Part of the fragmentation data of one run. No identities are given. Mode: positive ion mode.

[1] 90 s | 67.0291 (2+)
[65.0388, 0.01], [67.0292, 1.00]

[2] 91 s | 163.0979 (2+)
[54.0342, 1.00], [55.0545, 0.22], [57.0702, 0.66], [81.0448, 1.00], [83.0855, 0.08], [89.0597, 0.82]
[101.0960, 0.21], [107.0704, 0.17], [122.0713, 0.72], [163.0978, 0.56]

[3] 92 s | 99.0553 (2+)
[56.0498, 0.09], [57.0450, 0.23], [58.0290, 0.37], [58.0484, 0.05], [58.0654, 0.08], [72.0444, 0.21]
[81.0699, 0.05], [82.0481, 0.14], [82.0651, 0.10], [99.0553, 1.00]

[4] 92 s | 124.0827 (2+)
[82.0525, 0.13], [83.0240, 0.18], [83.0561, 0.26], [83.0604, 1.00]

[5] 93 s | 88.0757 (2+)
[60.0446, 0.02], [70.0652, 0.25], [72.9981, 0.01], [88.0757, 1.00]

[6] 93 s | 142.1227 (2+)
[55.0546, 0.16], [57.0702, 0.34], [60.0446, 0.06], [83.0603, 0.08], [83.0855, 0.05], [99.0554, 0.06]
[100.0505, 1.00], [100.0869, 0.55], [101.0961, 0.03], [142.1228, 0.08]

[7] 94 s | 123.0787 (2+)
[82.0525, 1.00], [123.0791, 0.07]

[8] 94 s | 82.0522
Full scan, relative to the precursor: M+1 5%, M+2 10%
[54.9016, 0.15], [55.0375, 0.97], [76.0626, 0.16], [82.0525, 1.00]

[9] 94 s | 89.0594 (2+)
[56.1342, 0.07], [56.4763, 0.07], [58.0290, 0.33], [58.7183, 0.07], [72.0444, 0.16], [74.8707, 0.07]
[82.9700, 0.08], [89.0597, 1.00], [98.5100, 0.09], [100.4613, 0.08]

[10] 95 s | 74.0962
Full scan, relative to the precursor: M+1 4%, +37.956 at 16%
[56.0498, 0.01], [74.0964, 1.00]

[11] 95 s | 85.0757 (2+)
[68.0496, 0.40], [85.0760, 1.00]

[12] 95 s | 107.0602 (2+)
[66.0340, 1.00], [89.0597, 0.34], [91.0542, 0.02], [107.0604, 0.20]

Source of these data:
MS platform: Thermo Exactive Plus Orbitrap
Run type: blank
Method: HILIC, positive mode
Title: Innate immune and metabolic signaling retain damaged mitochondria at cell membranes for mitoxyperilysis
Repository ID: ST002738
